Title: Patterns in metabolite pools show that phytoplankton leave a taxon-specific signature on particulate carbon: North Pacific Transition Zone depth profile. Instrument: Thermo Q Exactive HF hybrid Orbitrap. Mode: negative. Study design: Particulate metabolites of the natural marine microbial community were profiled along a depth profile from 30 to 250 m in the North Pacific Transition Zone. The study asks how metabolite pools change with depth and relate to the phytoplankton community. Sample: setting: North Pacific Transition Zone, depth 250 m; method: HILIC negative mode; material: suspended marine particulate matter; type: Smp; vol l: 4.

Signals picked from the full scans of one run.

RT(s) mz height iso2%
1141 61.002 4.9e5 -
1144 96.959 2.1e6 -
1145 74.993 3.2e6 -
1145 106.040 1.9e6 -
1145 61.017 7.5e5 -
1145 98.966 1.9e6 -
1150 106.040 2.3e6 -
1152 96.959 1.9e6 -
1152 60.983 1.1e6 -
1152 132.983 8.3e5 -
1156 60.870 7.0e5 -
1159 74.993 3.1e6 -
1159 109.040 1.1e6 -
1159 107.035 1.0e6 -
1164 98.966 2.3e6 -
1165 60.967 1.3e6 -
1166 136.051 5.1e5 -
1169 106.040 3.2e6 -
1172 60.967 1.3e6 -
1172 60.870 7.3e5 -
1175 74.993 3.2e6 -
1175 98.966 2.0e6 -
1175 107.035 1.4e6 -
1179 60.982 8.7e5 -
1180 61.017 1.0e6 -
1181 60.967 1.4e6 -
1181 61.002 1.0e6 -
1184 74.993 3.2e6 -
1190 74.993 3.4e6 -
1192 60.983 1.1e6 -
1194 94.980 8.8e5 -
1197 132.983 7.9e5 -
1198 109.040 1.1e6 -
1198 65.013 5.3e5 -
1200 90.970 1.4e6 -
1200 60.983 1.1e6 -
1203 96.969 6.9e6 -
1203 60.870 6.5e5 -
1207 61.001 1.2e6 -
1210 106.040 4.0e6 -
